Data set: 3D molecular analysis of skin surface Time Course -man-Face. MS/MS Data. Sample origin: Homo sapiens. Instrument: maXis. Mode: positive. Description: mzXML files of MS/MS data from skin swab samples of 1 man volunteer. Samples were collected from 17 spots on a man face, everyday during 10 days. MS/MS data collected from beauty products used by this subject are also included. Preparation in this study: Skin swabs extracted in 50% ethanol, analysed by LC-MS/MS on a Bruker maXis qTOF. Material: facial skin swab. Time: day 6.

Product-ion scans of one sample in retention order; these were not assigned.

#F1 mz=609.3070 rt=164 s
<peaks>
- picco 154.1379 int. 23
- picco 255.0817 int. 25
- picco 287.1541 int. 21
- picco 301.2141 int. 22
- picco 305.9510 int. 21
- picco 355.9689 int. 21
- picco 377.1959 int. 20
- picco 379.0768 int. 32
- picco 398.1475 int. 22
- picco 479.6722 int. 36
- picco 499.2392 int. 40
- picco 500.2715 int. 30
- picco 513.2463 int. 25
- picco 553.2567 int. 35
- picco 556.2897 int. 25
- picco 580.3345 int. 30
- picco 606.8132 int. 21
- picco 609.3088 int. 100
</peaks>

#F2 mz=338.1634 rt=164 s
<peaks>
- picco 121.0400 int. 21
- picco 133.0865 int. 33
- picco 133.1164 int. 27
- picco 135.9582 int. 37
- picco 143.1165 int. 24
- picco 179.0730 int. 24
- picco 234.1130 int. 29
- picco 238.9954 int. 33
- picco 241.0755 int. 28
- picco 242.1070 int. 45
- picco 254.9896 int. 34
- picco 255.0849 int. 39
- picco 319.1251 int. 34
- picco 323.1255 int. 22
- picco 330.6714 int. 26
- picco 336.1189 int. 23
- picco 336.1884 int. 27
- picco 338.1634 int. 100
</peaks>

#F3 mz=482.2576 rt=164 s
<peaks>
- picco 110.9755 int. 68
- picco 139.0481 int. 75
- picco 160.0800 int. 71
- picco 160.9904 int. 75
- picco 237.1284 int. 75
- picco 266.0620 int. 71
- picco 267.1120 int. 69
- picco 267.1466 int. 100
- picco 295.1653 int. 69
- picco 325.1931 int. 99
- picco 382.1949 int. 79
- picco 405.9212 int. 76
- picco 409.0952 int. 72
- picco 446.9097 int. 74
- picco 469.2332 int. 84
- picco 479.2286 int. 84
- picco 479.2604 int. 99
- picco 479.7376 int. 79
</peaks>

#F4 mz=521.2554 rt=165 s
<peaks>
- picco 119.0164 int. 5
- picco 249.1049 int. 7
- picco 268.0268 int. 5
- picco 284.1636 int. 6
- picco 303.1480 int. 5
- picco 401.6658 int. 5
- picco 464.7429 int. 7
- picco 472.3380 int. 6
- picco 472.7014 int. 6
- picco 485.5266 int. 6
- picco 489.4762 int. 7
- picco 495.2271 int. 6
- picco 503.5442 int. 6
- picco 508.1907 int. 7
- picco 513.2635 int. 6
- picco 513.9138 int. 6
- picco 519.2153 int. 5
- picco 521.2584 int. 100
</peaks>

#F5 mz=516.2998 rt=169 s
<peaks>
- picco 144.0657 int. 43
- picco 233.1486 int. 43
- picco 239.0846 int. 43
- picco 261.1410 int. 50
- picco 271.1115 int. 46
- picco 287.1372 int. 42
- picco 311.0583 int. 39
- picco 330.1685 int. 40
- picco 379.9142 int. 52
- picco 456.0567 int. 42
- picco 469.2331 int. 40
- picco 470.0569 int. 44
- picco 492.0079 int. 50
- picco 499.2737 int. 100
- picco 499.2823 int. 78
- picco 503.3133 int. 47
- picco 513.9318 int. 51
- picco 516.3074 int. 97
</peaks>

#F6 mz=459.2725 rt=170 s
<peaks>
- picco 95.9906 int. 11
- picco 133.0852 int. 9
- picco 175.2029 int. 11
- picco 177.1161 int. 8
- picco 181.0507 int. 8
- picco 189.0438 int. 8
- picco 221.1349 int. 9
- picco 239.0892 int. 14
- picco 241.0678 int. 100
- picco 243.0586 int. 8
- picco 243.0865 int. 8
- picco 263.1518 int. 8
- picco 300.1855 int. 8
- picco 323.1326 int. 8
- picco 356.1341 int. 8
- picco 394.2097 int. 8
- picco 397.1512 int. 8
- picco 442.1426 int. 10
</peaks>

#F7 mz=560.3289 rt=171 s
<peaks>
- picco 191.9721 int. 74
- picco 241.0426 int. 62
- picco 241.0643 int. 66
- picco 263.1161 int. 95
- picco 267.1476 int. 62
- picco 287.2045 int. 66
- picco 340.0196 int. 75
- picco 381.7667 int. 80
- picco 383.0082 int. 69
- picco 423.0354 int. 67
- picco 463.2421 int. 70
- picco 487.5853 int. 87
- picco 513.2640 int. 66
- picco 539.2365 int. 67
- picco 543.3086 int. 66
- picco 550.5537 int. 80
- picco 555.2758 int. 100
- picco 556.3409 int. 69
</peaks>

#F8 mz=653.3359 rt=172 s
<peaks>
- picco 128.9517 int. 16
- picco 246.9464 int. 15
- picco 262.1486 int. 15
- picco 273.0385 int. 16
- picco 352.2199 int. 17
- picco 376.1991 int. 17
- picco 400.0996 int. 16
- picco 447.0988 int. 16
- picco 479.2275 int. 15
- picco 534.1371 int. 17
- picco 540.2261 int. 22
- picco 549.7463 int. 23
- picco 558.0324 int. 25
- picco 597.8108 int. 18
- picco 609.7041 int. 18
- picco 632.2999 int. 20
- picco 650.3638 int. 17
- picco 653.3356 int. 100
</peaks>

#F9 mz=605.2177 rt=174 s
<peaks>
- picco 207.1092 int. 21
- picco 234.7559 int. 17
- picco 293.1751 int. 14
- picco 297.1586 int. 14
- picco 323.0503 int. 15
- picco 326.8749 int. 16
- picco 340.1592 int. 13
- picco 392.1732 int. 16
- picco 404.7070 int. 20
- picco 475.5747 int. 19
- picco 487.4669 int. 16
- picco 517.1041 int. 23
- picco 523.2230 int. 21
- picco 555.2526 int. 19
- picco 585.2495 int. 14
- picco 603.3468 int. 21
- picco 603.6744 int. 19
- picco 605.2240 int. 100
</peaks>

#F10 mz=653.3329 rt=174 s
<peaks>
- picco 260.0197 int. 16
- picco 287.2012 int. 17
- picco 311.0477 int. 16
- picco 391.1137 int. 17
- picco 437.2430 int. 16
- picco 457.2007 int. 21
- picco 472.6841 int. 19
- picco 514.2883 int. 18
- picco 567.6365 int. 16
- picco 577.2841 int. 17
- picco 595.1325 int. 16
- picco 599.3008 int. 24
- picco 616.3172 int. 19
- picco 622.4940 int. 20
- picco 640.3277 int. 18
- picco 646.6335 int. 19
- picco 651.7909 int. 31
- picco 653.3350 int. 100
</peaks>

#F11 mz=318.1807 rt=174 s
<peaks>
- picco 94.1141 int. 38
- picco 117.0724 int. 28
- picco 130.0842 int. 45
- picco 144.0777 int. 34
- picco 158.8886 int. 35
- picco 159.0642 int. 36
- picco 185.1313 int. 33
- picco 188.0702 int. 38
- picco 212.1491 int. 44
- picco 243.1144 int. 29
- picco 245.0828 int. 35
- picco 263.1485 int. 32
- picco 270.1331 int. 28
- picco 279.1798 int. 28
- picco 298.1166 int. 39
- picco 302.1602 int. 33
- picco 316.1510 int. 100
- picco 316.1554 int. 46
</peaks>

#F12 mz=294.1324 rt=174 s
<peaks>
- picco 133.1071 int. 29
- picco 134.0618 int. 35
- picco 205.2031 int. 26
- picco 213.1591 int. 31
- picco 219.1252 int. 26
- picco 219.2225 int. 25
- picco 233.1117 int. 31
- picco 237.2202 int. 28
- picco 251.1206 int. 26
- picco 251.2120 int. 24
- picco 252.2193 int. 24
- picco 254.0464 int. 20
- picco 275.1573 int. 34
- picco 278.2163 int. 28
- picco 279.1355 int. 29
- picco 294.1339 int. 100
</peaks>

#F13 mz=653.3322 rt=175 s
<peaks>
- picco 209.7871 int. 13
- picco 323.1502 int. 12
- picco 404.1664 int. 17
- picco 466.7484 int. 15
- picco 515.5751 int. 13
- picco 516.1673 int. 13
- picco 527.6296 int. 14
- picco 529.6248 int. 13
- picco 563.2415 int. 15
- picco 595.0641 int. 18
- picco 635.3761 int. 13
- picco 644.3677 int. 14
- picco 650.5868 int. 13
- picco 651.1199 int. 18
- picco 651.5669 int. 17
- picco 651.6228 int. 13
- picco 651.8251 int. 15
- picco 653.3250 int. 100
</peaks>

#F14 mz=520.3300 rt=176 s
<peaks>
- picco 136.0788 int. 42
- picco 194.0071 int. 41
- picco 219.1028 int. 40
- picco 241.0774 int. 46
- picco 287.1539 int. 41
- picco 307.1126 int. 63
- picco 315.1433 int. 45
- picco 416.2552 int. 40
- picco 422.3726 int. 41
- picco 464.1979 int. 42
- picco 498.4926 int. 47
- picco 503.3070 int. 100
- picco 505.3274 int. 52
- picco 517.3211 int. 42
- picco 517.4931 int. 43
- picco 517.6833 int. 55
- picco 518.2784 int. 45
- picco 520.3314 int. 85
</peaks>

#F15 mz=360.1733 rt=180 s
<peaks>
- picco 145.0516 int. 13
- picco 151.0817 int. 10
- picco 177.1127 int. 13
- picco 219.1134 int. 16
- picco 228.1882 int. 11
- picco 233.0695 int. 12
- picco 255.7146 int. 14
- picco 258.1263 int. 17
- picco 261.0991 int. 11
- picco 262.1776 int. 16
- picco 283.1779 int. 12
- picco 314.1443 int. 13
- picco 316.1512 int. 14
- picco 327.2060 int. 14
- picco 336.2099 int. 11
- picco 342.1958 int. 14
- picco 350.6938 int. 12
- picco 360.1721 int. 100
</peaks>

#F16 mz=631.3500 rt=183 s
<peaks>
- picco 133.0838 int. 14
- picco 159.0894 int. 15
- picco 170.9715 int. 13
- picco 199.8528 int. 11
- picco 261.1346 int. 11
- picco 305.1620 int. 13
- picco 349.1805 int. 11
- picco 350.1984 int. 11
- picco 400.9362 int. 15
- picco 403.0831 int. 11
- picco 459.1904 int. 12
- picco 463.2510 int. 13
- picco 511.1383 int. 12
- picco 547.4763 int. 12
- picco 566.3807 int. 16
- picco 622.8716 int. 13
- picco 629.6703 int. 12
- picco 631.3577 int. 100
</peaks>

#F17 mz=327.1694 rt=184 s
<peaks>
- picco 102.0664 int. 60
- picco 109.0612 int. 64
- picco 110.0695 int. 45
- picco 144.0920 int. 47
- picco 174.0746 int. 52
- picco 184.1016 int. 57
- picco 208.0813 int. 60
- picco 216.0954 int. 48
- picco 226.1724 int. 45
- picco 237.0824 int. 47
- picco 241.0892 int. 51
- picco 281.9904 int. 47
- picco 283.1144 int. 46
- picco 289.1339 int. 60
- picco 293.1240 int. 100
- picco 307.1707 int. 51
- picco 311.1812 int. 45
- picco 325.1464 int. 62
</peaks>

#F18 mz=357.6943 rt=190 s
<peaks>
- picco 115.0419 int. 29
- picco 117.0637 int. 29
- picco 121.9789 int. 28
- picco 133.0428 int. 31
- picco 164.0782 int. 30
- picco 176.1340 int. 38
- picco 197.1076 int. 39
- picco 199.1809 int. 100
- picco 219.1222 int. 37
- picco 227.1699 int. 63
- picco 228.1785 int. 48
- picco 238.7830 int. 32
- picco 248.7197 int. 29
- picco 250.1657 int. 28
- picco 251.2403 int. 36
- picco 305.1819 int. 32
- picco 308.0921 int. 29
- picco 339.2383 int. 29
</peaks>

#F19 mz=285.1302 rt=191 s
<peaks>
- picco 100.1073 int. 10
- picco 110.9776 int. 12
- picco 119.0902 int. 12
- picco 143.0284 int. 9
- picco 162.0907 int. 11
- picco 195.9664 int. 11
- picco 203.0732 int. 11
- picco 205.0064 int. 10
- picco 229.0549 int. 13
- picco 243.0740 int. 10
- picco 253.1114 int. 11
- picco 257.2477 int. 10
- picco 261.2502 int. 11
- picco 265.2123 int. 10
- picco 268.2594 int. 12
- picco 272.1710 int. 18
- picco 283.1598 int. 14
- picco 285.1297 int. 100
</peaks>

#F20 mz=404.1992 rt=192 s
<peaks>
- picco 143.0831 int. 5
- picco 167.0643 int. 5
- picco 177.1047 int. 4
- picco 185.1144 int. 5
- picco 188.1390 int. 4
- picco 238.0669 int. 4
- picco 246.1213 int. 6
- picco 261.1344 int. 7
- picco 277.0919 int. 4
- picco 309.0605 int. 5
- picco 325.9111 int. 5
- picco 326.0009 int. 7
- picco 347.0543 int. 4
- picco 379.1580 int. 4
- picco 388.1866 int. 4
- picco 401.7055 int. 6
- picco 402.1444 int. 4
- picco 404.1984 int. 100
</peaks>

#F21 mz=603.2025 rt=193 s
<peaks>
- picco 168.0459 int. 9
- picco 169.8490 int. 10
- picco 255.0688 int. 8
- picco 272.1643 int. 8
- picco 373.0747 int. 9
- picco 397.1906 int. 8
- picco 425.1227 int. 8
- picco 439.1467 int. 8
- picco 489.2919 int. 8
- picco 500.1908 int. 9
- picco 503.7983 int. 10
- picco 559.3258 int. 12
- picco 563.4945 int. 9
- picco 566.5649 int. 10
- picco 567.2805 int. 8
- picco 568.7984 int. 8
- picco 599.3297 int. 12
- picco 603.2047 int. 100
</peaks>

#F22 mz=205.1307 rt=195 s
<peaks>
- picco 143.9987 int. 19
- picco 154.0809 int. 25
- picco 169.0122 int. 26
- picco 171.0963 int. 15
- picco 178.1181 int. 49
- picco 179.1207 int. 21
- picco 180.9848 int. 29
- picco 196.1196 int. 19
- picco 205.1293 int. 100
</peaks>

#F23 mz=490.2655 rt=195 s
<peaks>
- picco 133.0864 int. 66
- picco 205.0946 int. 50
- picco 245.0919 int. 41
- picco 284.1868 int. 41
- picco 285.1876 int. 41
- picco 292.1466 int. 48
- picco 297.1619 int. 63
- picco 349.1969 int. 42
- picco 356.2090 int. 43
- picco 361.1657 int. 43
- picco 370.7180 int. 55
- picco 371.1934 int. 42
- picco 391.1252 int. 45
- picco 393.1984 int. 92
- picco 444.0401 int. 45
- picco 470.7558 int. 45
- picco 488.2710 int. 42
- picco 488.5942 int. 100
</peaks>

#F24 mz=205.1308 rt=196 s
<peaks>
- picco 91.0615 int. 5
- picco 131.0576 int. 14
- picco 161.1065 int. 6
- picco 171.1042 int. 11
- picco 178.1169 int. 35
- picco 178.1871 int. 3
- picco 184.0097 int. 12
- picco 203.0789 int. 16
- picco 205.1300 int. 100
</peaks>

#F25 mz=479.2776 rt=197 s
<peaks>
- picco 95.0529 int. 77
- picco 111.0444 int. 69
- picco 128.1168 int. 64
- picco 145.0876 int. 67
- picco 167.0798 int. 79
- picco 188.1063 int. 80
- picco 201.1209 int. 66
- picco 205.0976 int. 79
- picco 241.0613 int. 70
- picco 287.1540 int. 64
- picco 289.1541 int. 76
- picco 327.1952 int. 74
- picco 340.1812 int. 74
- picco 426.2511 int. 67
- picco 459.2329 int. 81
- picco 465.2149 int. 80
- picco 469.2416 int. 70
- picco 477.2167 int. 100
</peaks>

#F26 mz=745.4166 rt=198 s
<peaks>
- picco 233.9788 int. 8
- picco 253.9035 int. 8
- picco 283.1812 int. 11
- picco 368.2008 int. 8
- picco 521.2078 int. 8
- picco 551.3104 int. 8
- picco 565.1162 int. 9
- picco 617.1570 int. 9
- picco 619.3047 int. 11
- picco 687.7295 int. 8
- picco 717.3435 int. 8
- picco 733.3813 int. 9
- picco 741.3837 int. 19
- picco 742.3731 int. 12
- picco 742.4260 int. 11
- picco 742.7355 int. 9
- picco 743.3962 int. 16
- picco 745.4181 int. 100
</peaks>

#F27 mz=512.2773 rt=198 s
<peaks>
- picco 133.0864 int. 36
- picco 151.0938 int. 38
- picco 261.1313 int. 70
- picco 277.9041 int. 44
- picco 305.1610 int. 100
- picco 316.1864 int. 41
- picco 327.1626 int. 43
- picco 340.1773 int. 40
- picco 340.6768 int. 37
- picco 350.1757 int. 37
- picco 393.2050 int. 78
- picco 415.2122 int. 37
- picco 419.2305 int. 46
- picco 449.2432 int. 37
- picco 451.9259 int. 40
- picco 481.2685 int. 45
- picco 501.7946 int. 42
- picco 508.7837 int. 36
</peaks>

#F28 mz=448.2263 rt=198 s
<peaks>
- picco 130.0705 int. 11
- picco 201.1236 int. 9
- picco 216.0981 int. 12
- picco 230.1133 int. 9
- picco 263.1451 int. 11
- picco 379.0997 int. 14
- picco 390.6727 int. 10
- picco 391.1804 int. 10
- picco 401.0714 int. 9
- picco 415.2365 int. 12
- picco 426.2344 int. 11
- picco 429.1873 int. 10
- picco 429.8894 int. 14
- picco 434.2556 int. 13
- picco 437.2303 int. 13
- picco 437.9839 int. 9
- picco 445.2171 int. 9
- picco 448.2253 int. 100
</peaks>

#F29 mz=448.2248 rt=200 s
<peaks>
- picco 119.0163 int. 6
- picco 153.0450 int. 6
- picco 156.0736 int. 7
- picco 255.1450 int. 6
- picco 261.1342 int. 6
- picco 322.1670 int. 7
- picco 340.6950 int. 7
- picco 347.8332 int. 9
- picco 393.2496 int. 7
- picco 401.8568 int. 8
- picco 417.7222 int. 6
- picco 430.0766 int. 6
- picco 437.2329 int. 7
- picco 437.7380 int. 9
- picco 438.2378 int. 7
- picco 445.2193 int. 7
- picco 445.3242 int. 7
- picco 448.2264 int. 100
</peaks>

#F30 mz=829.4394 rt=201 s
<peaks>
- picco 115.0952 int. 30
- picco 309.1445 int. 24
- picco 356.1526 int. 21
- picco 411.0536 int. 27
- picco 474.8326 int. 22
- picco 483.4892 int. 23
- picco 514.1165 int. 23
- picco 561.2574 int. 26
- picco 596.3029 int. 28
- picco 639.2299 int. 26
- picco 687.7035 int. 27
- picco 774.7615 int. 34
- picco 777.8170 int. 21
- picco 801.3105 int. 21
- picco 826.2689 int. 24
- picco 827.4593 int. 20
- picco 827.6082 int. 21
- picco 829.4394 int. 100
</peaks>

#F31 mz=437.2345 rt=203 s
<peaks>
- picco 103.0358 int. 73
- picco 166.0805 int. 74
- picco 199.1035 int. 79
- picco 216.0893 int. 71
- picco 218.1187 int. 63
- picco 227.8154 int. 63
- picco 252.1263 int. 90
- picco 287.2044 int. 77
- picco 318.1672 int. 66
- picco 347.1486 int. 64
- picco 378.1974 int. 73
- picco 393.1968 int. 70
- picco 414.2071 int. 100
- picco 415.2138 int. 79
- picco 416.2065 int. 79
- picco 419.2166 int. 70
- picco 427.2212 int. 86
- picco 435.2585 int. 73
</peaks>

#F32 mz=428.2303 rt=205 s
<peaks>
- picco 151.0326 int. 17
- picco 163.0295 int. 24
- picco 182.9878 int. 17
- picco 199.1273 int. 20
- picco 207.1233 int. 19
- picco 220.1367 int. 17
- picco 261.1600 int. 32
- picco 284.1163 int. 18
- picco 299.1585 int. 26
- picco 349.1782 int. 19
- picco 375.2151 int. 18
- picco 398.8383 int. 20
- picco 410.2105 int. 18
- picco 417.7426 int. 23
- picco 426.2155 int. 19
- picco 426.2548 int. 32
- picco 426.7152 int. 37
- picco 428.2287 int. 100
</peaks>

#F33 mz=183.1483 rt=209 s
<peaks>
- picco 97.9445 int. 21
- picco 98.9715 int. 22
- picco 113.9664 int. 18
- picco 116.9733 int. 33
- picco 141.0950 int. 14
- picco 145.9519 int. 21
- picco 156.0862 int. 14
- picco 156.1386 int. 48
- picco 157.1414 int. 19
- picco 159.9666 int. 47
- picco 160.0522 int. 20
- picco 163.1185 int. 16
- picco 165.0869 int. 18
- picco 167.1030 int. 22
- picco 167.1519 int. 28
- picco 183.1510 int. 100
</peaks>

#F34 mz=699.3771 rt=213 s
<peaks>
- picco 177.1131 int. 8
- picco 239.1554 int. 6
- picco 350.1983 int. 5
- picco 394.2044 int. 6
- picco 427.2543 int. 5
- picco 437.2430 int. 5
- picco 508.2938 int. 5
- picco 628.3125 int. 5
- picco 639.7386 int. 5
- picco 672.0937 int. 5
- picco 688.3785 int. 10
- picco 688.8918 int. 9
- picco 696.3721 int. 8
- picco 696.8942 int. 10
- picco 697.3614 int. 12
- picco 697.4016 int. 12
- picco 697.8591 int. 9
- picco 699.3787 int. 100
</peaks>

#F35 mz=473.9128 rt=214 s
<peaks>
- picco 100.9855 int. 7
- picco 189.0439 int. 7
- picco 199.1220 int. 10
- picco 331.6785 int. 8
- picco 348.9482 int. 7
- picco 394.2139 int. 11
- picco 407.0289 int. 8
- picco 444.2127 int. 9
- picco 445.8922 int. 7
- picco 457.2053 int. 8
- picco 457.3117 int. 14
- picco 463.2213 int. 10
- picco 470.8904 int. 8
- picco 471.2238 int. 7
- picco 471.7589 int. 9
- picco 471.9084 int. 21
- picco 472.2333 int. 7
- picco 473.9154 int. 100
</peaks>

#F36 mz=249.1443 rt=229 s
<peaks>
- picco 99.0705 int. 20
- picco 145.9952 int. 12
- picco 162.0932 int. 16
- picco 164.0146 int. 22
- picco 205.1347 int. 15
- picco 229.0820 int. 22
- picco 230.2614 int. 4
- picco 232.1407 int. 17
- picco 232.9571 int. 16
- picco 245.1139 int. 21
- picco 247.1295 int. 13
- picco 249.1471 int. 100
</peaks>

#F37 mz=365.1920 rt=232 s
<peaks>
- picco 105.0396 int. 58
- picco 226.9513 int. 51
- picco 228.1071 int. 53
- picco 241.8407 int. 58
- picco 257.1361 int. 56
- picco 261.7975 int. 100
- picco 279.9486 int. 47
- picco 292.0074 int. 64
- picco 303.1584 int. 71
- picco 322.2126 int. 61
- picco 322.2603 int. 81
- picco 325.1464 int. 50
- picco 327.1125 int. 61
- picco 345.1291 int. 60
- picco 361.9153 int. 56
- picco 363.1583 int. 61
- picco 363.2464 int. 72
- picco 363.6591 int. 63
</peaks>

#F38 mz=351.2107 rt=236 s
<peaks>
- picco 146.9950 int. 24
- picco 159.0568 int. 28
- picco 163.8082 int. 16
- picco 198.7879 int. 26
- picco 225.1320 int. 25
- picco 235.1129 int. 28
- picco 240.1599 int. 16
- picco 259.2148 int. 21
- picco 284.1838 int. 25
- picco 291.2292 int. 16
- picco 295.2166 int. 24
- picco 303.1793 int. 25
- picco 327.1450 int. 18
- picco 335.1526 int. 25
- picco 335.2729 int. 22
- picco 349.2061 int. 22
- picco 349.2716 int. 17
- picco 351.2122 int. 100
</peaks>

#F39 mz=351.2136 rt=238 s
<peaks>
- picco 96.9366 int. 18
- picco 121.0946 int. 13
- picco 189.0903 int. 16
- picco 211.0951 int. 16
- picco 232.8660 int. 15
- picco 237.1129 int. 15
- picco 259.2042 int. 17
- picco 267.1671 int. 15
- picco 271.2425 int. 13
- picco 275.2067 int. 22
- picco 276.0923 int. 13
- picco 287.1539 int. 14
- picco 303.1722 int. 15
- picco 308.3507 int. 13
- picco 332.2547 int. 11
- picco 335.1888 int. 14
- picco 349.1697 int. 32
- picco 351.2098 int. 100
</peaks>

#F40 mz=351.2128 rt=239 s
<peaks>
- picco 146.9949 int. 11
- picco 157.9917 int. 14
- picco 195.9721 int. 11
- picco 232.1165 int. 12
- picco 235.1281 int. 11
- picco 241.0667 int. 22
- picco 261.3243 int. 18
- picco 265.1767 int. 14
- picco 295.1447 int. 13
- picco 295.2165 int. 16
- picco 297.1483 int. 13
- picco 302.1681 int. 12
- picco 303.2762 int. 12
- picco 318.2000 int. 18
- picco 338.6961 int. 13
- picco 349.1951 int. 33
- picco 349.2343 int. 12
- picco 351.2130 int. 100
</peaks>

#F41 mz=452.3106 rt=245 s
<peaks>
- picco 105.0680 int. 67
- picco 117.0702 int. 64
- picco 139.1067 int. 90
- picco 171.0937 int. 66
- picco 222.1553 int. 74
- picco 223.0878 int. 79
- picco 247.1308 int. 87
- picco 251.1645 int. 69
- picco 269.0931 int. 59
- picco 277.1415 int. 71
- picco 311.2195 int. 61
- picco 384.8254 int. 61
- picco 390.0003 int. 93
- picco 411.2473 int. 82
- picco 431.0968 int. 61
- picco 433.2513 int. 72
- picco 434.9858 int. 100
- picco 450.1886 int. 74
</peaks>

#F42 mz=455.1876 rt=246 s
<peaks>
- picco 127.1162 int. 13
- picco 157.0948 int. 13
- picco 161.0963 int. 14
- picco 191.1072 int. 13
- picco 196.0723 int. 13
- picco 206.0764 int. 15
- picco 227.7464 int. 28
- picco 252.1655 int. 16
- picco 263.1193 int. 13
- picco 272.1216 int. 18
- picco 275.1143 int. 18
- picco 353.1093 int. 13
- picco 355.1730 int. 13
- picco 396.1165 int. 19
- picco 399.2241 int. 15
- picco 413.2694 int. 16
- picco 416.7345 int. 19
- picco 455.1870 int. 100
</peaks>

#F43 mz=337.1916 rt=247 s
<peaks>
- picco 151.0034 int. 44
- picco 183.9530 int. 45
- picco 193.0767 int. 45
- picco 219.0957 int. 34
- picco 228.0619 int. 39
- picco 245.0079 int. 40
- picco 274.8667 int. 13
- picco 275.1638 int. 50
- picco 277.1416 int. 40
- picco 277.1681 int. 30
- picco 278.1498 int. 35
- picco 313.1925 int. 42
- picco 316.0768 int. 39
- picco 317.1427 int. 34
- picco 334.9229 int. 32
- picco 335.1844 int. 40
- picco 335.2580 int. 30
- picco 337.1963 int. 100
</peaks>

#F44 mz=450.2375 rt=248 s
<peaks>
- picco 103.0581 int. 53
- picco 196.1030 int. 54
- picco 241.0705 int. 56
- picco 251.1615 int. 100
- picco 261.1087 int. 56
- picco 311.2162 int. 53
- picco 327.1916 int. 53
- picco 333.1224 int. 74
- picco 340.1151 int. 76
- picco 354.0113 int. 74
- picco 389.2855 int. 60
- picco 408.3426 int. 72
- picco 412.1844 int. 59
- picco 432.2301 int. 56
- picco 436.2240 int. 59
- picco 439.7561 int. 63
- picco 447.2546 int. 78
- picco 448.2452 int. 54
</peaks>

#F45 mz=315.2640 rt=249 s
<peaks>
- picco 95.0879 int. 22
- picco 143.1213 int. 20
- picco 155.1502 int. 24
- picco 161.0560 int. 13
- picco 193.1295 int. 14
- picco 212.1995 int. 100
- picco 213.2069 int. 17
- picco 225.2066 int. 13
- picco 256.9064 int. 18
- picco 272.2697 int. 14
- picco 274.0954 int. 11
- picco 276.9497 int. 12
- picco 277.9277 int. 11
- picco 278.9838 int. 15
- picco 279.2265 int. 17
- picco 296.2023 int. 14
- picco 313.1678 int. 61
- picco 315.2663 int. 14
</peaks>

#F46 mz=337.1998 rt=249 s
<peaks>
- picco 96.0803 int. 12
- picco 105.0682 int. 19
- picco 140.9793 int. 29
- picco 151.1062 int. 19
- picco 176.8639 int. 3
- picco 186.9209 int. 20
- picco 218.8956 int. 16
- picco 227.1223 int. 27
- picco 285.1509 int. 27
- picco 303.1967 int. 30
- picco 311.1848 int. 15
- picco 318.2179 int. 25
- picco 319.1950 int. 29
- picco 321.3035 int. 13
- picco 334.1041 int. 14
- picco 335.1809 int. 20
- picco 337.2019 int. 100
</peaks>

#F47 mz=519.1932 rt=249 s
<peaks>
- picco 118.0025 int. 15
- picco 209.1162 int. 16
- picco 235.1404 int. 15
- picco 236.1701 int. 16
- picco 252.1246 int. 19
- picco 257.7749 int. 15
- picco 317.1780 int. 15
- picco 363.2380 int. 17
- picco 376.6859 int. 13
- picco 383.7763 int. 23
- picco 429.2274 int. 17
- picco 451.5246 int. 15
- picco 480.9896 int. 16
- picco 485.1716 int. 14
- picco 507.4957 int. 19
- picco 516.1769 int. 18
- picco 517.5615 int. 25
- picco 519.1954 int. 100
</peaks>

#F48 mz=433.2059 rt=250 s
<peaks>
- picco 77.9176 int. 25
- picco 155.0702 int. 39
- picco 169.0874 int. 18
- picco 217.1030 int. 20
- picco 228.1221 int. 19
- picco 235.2258 int. 16
- picco 251.0985 int. 18
- picco 251.1553 int. 17
- picco 252.0582 int. 20
- picco 323.2006 int. 16
- picco 340.1849 int. 16
- picco 388.1633 int. 16
- picco 389.1877 int. 16
- picco 413.2075 int. 20
- picco 415.1314 int. 18
- picco 427.2585 int. 16
- picco 431.2165 int. 16
- picco 433.2041 int. 100
</peaks>

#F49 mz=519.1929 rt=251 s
<peaks>
- picco 295.2268 int. 15
- picco 297.1450 int. 15
- picco 311.1075 int. 14
- picco 361.2379 int. 18
- picco 379.2357 int. 15
- picco 429.1613 int. 19
- picco 435.2311 int. 15
- picco 437.1848 int. 15
- picco 455.1764 int. 19
- picco 457.2349 int. 15
- picco 475.0844 int. 19
- picco 475.1972 int. 14
- picco 498.5012 int. 20
- picco 499.3014 int. 17
- picco 507.5000 int. 16
- picco 517.1584 int. 15
- picco 517.2716 int. 16
- picco 519.1935 int. 100
</peaks>

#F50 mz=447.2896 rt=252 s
<peaks>
- picco 120.9939 int. 31
- picco 167.1081 int. 28
- picco 203.0221 int. 46
- picco 231.1440 int. 32
- picco 233.1181 int. 34
- picco 236.1546 int. 31
- picco 239.1214 int. 29
- picco 310.2969 int. 41
- picco 339.4070 int. 38
- picco 340.1260 int. 30
- picco 380.1081 int. 33
- picco 431.2431 int. 28
- picco 432.2631 int. 28
- picco 432.2962 int. 31
- picco 445.1272 int. 30
- picco 445.2444 int. 37
- picco 445.2676 int. 35
- picco 447.2921 int. 100
</peaks>

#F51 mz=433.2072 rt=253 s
<peaks>
- picco 111.0405 int. 20
- picco 113.0588 int. 25
- picco 161.1115 int. 19
- picco 175.1106 int. 17
- picco 209.0844 int. 23
- picco 217.1058 int. 18
- picco 227.9657 int. 16
- picco 268.1570 int. 17
- picco 271.8755 int. 17
- picco 293.2125 int. 25
- picco 353.2066 int. 25
- picco 368.1589 int. 19
- picco 389.1794 int. 33
- picco 399.9482 int. 16
- picco 401.2270 int. 18
- picco 413.2154 int. 30
- picco 414.2175 int. 17
- picco 433.2067 int. 100
</peaks>

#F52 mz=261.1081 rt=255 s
<peaks>
- picco 111.9126 int. 17
- picco 117.0875 int. 13
- picco 122.0581 int. 9
- picco 149.1796 int. 10
- picco 169.1391 int. 8
- picco 173.1147 int. 13
- picco 194.0571 int. 9
- picco 199.1415 int. 11
- picco 204.0614 int. 10
- picco 209.1967 int. 12
- picco 224.8841 int. 13
- picco 241.9614 int. 4
- picco 245.1560 int. 34
- picco 259.2019 int. 12
- picco 261.1120 int. 100
</peaks>

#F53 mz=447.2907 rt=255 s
<peaks>
- picco 91.0691 int. 26
- picco 155.0634 int. 42
- picco 173.0755 int. 21
- picco 273.0616 int. 23
- picco 289.0966 int. 23
- picco 293.1342 int. 28
- picco 300.1579 int. 24
- picco 313.0869 int. 23
- picco 332.0626 int. 23
- picco 395.8394 int. 25
- picco 430.2504 int. 23
- picco 431.2665 int. 26
- picco 433.2146 int. 34
- picco 442.7412 int. 26
- picco 444.3298 int. 22
- picco 444.5354 int. 28
- picco 445.2298 int. 28
- picco 447.2971 int. 100
</peaks>

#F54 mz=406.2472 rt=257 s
<peaks>
- picco 98.1002 int. 36
- picco 117.0659 int. 50
- picco 123.0804 int. 42
- picco 171.0963 int. 45
- picco 188.8276 int. 34
- picco 217.1431 int. 100
- picco 227.0681 int. 36
- picco 227.1301 int. 77
- picco 245.1423 int. 40
- picco 245.1792 int. 44
- picco 246.1392 int. 45
- picco 248.2021 int. 35
- picco 363.1302 int. 36
- picco 369.2281 int. 34
- picco 387.2325 int. 41
- picco 388.2366 int. 45
- picco 388.2456 int. 48
- picco 404.2305 int. 46
</peaks>

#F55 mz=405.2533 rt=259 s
<peaks>
- picco 227.1341 int. 39
- picco 265.1508 int. 29
- picco 293.2023 int. 34
- picco 341.1620 int. 35
- picco 362.2825 int. 28
- picco 369.2166 int. 96
- picco 370.2299 int. 44
- picco 371.1514 int. 32
- picco 386.2950 int. 30
- picco 387.2405 int. 94
- picco 388.2299 int. 34
- picco 389.2423 int. 46
- picco 389.3090 int. 30
- picco 401.8851 int. 42
- picco 403.2045 int. 32
- picco 403.2418 int. 41
- picco 403.2680 int. 28
- picco 405.2533 int. 100
</peaks>

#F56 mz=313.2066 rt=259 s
<peaks>
- picco 118.0478 int. 60
- picco 121.1012 int. 63
- picco 137.0254 int. 51
- picco 141.0690 int. 73
- picco 146.0409 int. 51
- picco 195.1354 int. 54
- picco 201.1209 int. 56
- picco 229.0820 int. 61
- picco 233.1911 int. 51
- picco 245.1201 int. 54
- picco 260.2122 int. 55
- picco 273.0286 int. 52
- picco 273.1700 int. 55
- picco 277.2066 int. 59
- picco 293.8536 int. 67
- picco 294.1812 int. 56
- picco 295.2257 int. 100
- picco 311.1495 int. 72
</peaks>

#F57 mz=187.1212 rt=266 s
<peaks>
- picco 95.8795 int. 8
- picco 125.0914 int. 15
- picco 143.9917 int. 18
- picco 159.1070 int. 24
- picco 163.2000 int. 17
- picco 169.1159 int. 16
- picco 185.0426 int. 17
- picco 187.1219 int. 100
</peaks>

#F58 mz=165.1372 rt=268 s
<peaks>
- picco 87.0814 int. 8
- picco 95.0918 int. 33
- picco 96.0806 int. 29
- picco 97.0877 int. 31
- picco 103.9146 int. 31
- picco 107.0585 int. 26
- picco 109.1007 int. 26
- picco 111.0531 int. 25
- picco 111.1206 int. 23
- picco 112.1241 int. 24
- picco 136.0975 int. 17
- picco 138.1304 int. 100
- picco 139.1297 int. 33
</peaks>

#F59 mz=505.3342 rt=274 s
<peaks>
- picco 216.1009 int. 7
- picco 231.1287 int. 9
- picco 239.1366 int. 8
- picco 240.1194 int. 7
- picco 250.1749 int. 9
- picco 252.1210 int. 8
- picco 279.1329 int. 13
- picco 279.1595 int. 8
- picco 319.1304 int. 9
- picco 386.3963 int. 11
- picco 407.2208 int. 7
- picco 435.1599 int. 12
- picco 438.1669 int. 8
- picco 466.9330 int. 8
- picco 484.1630 int. 8
- picco 499.7855 int. 9
- picco 503.2617 int. 10
- picco 505.3365 int. 100
</peaks>

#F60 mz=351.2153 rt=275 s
<peaks>
- picco 123.0803 int. 22
- picco 179.1446 int. 20
- picco 180.9794 int. 15
- picco 224.1949 int. 11
- picco 227.0829 int. 35
- picco 235.1003 int. 29
- picco 239.0935 int. 24
- picco 267.1766 int. 19
- picco 310.1038 int. 12
- picco 311.1913 int. 11
- picco 313.1500 int. 17
- picco 315.2667 int. 21
- picco 317.1708 int. 11
- picco 321.1603 int. 29
- picco 330.0017 int. 15
- picco 343.2234 int. 12
- picco 349.2025 int. 34
- picco 351.2160 int. 100
</peaks>
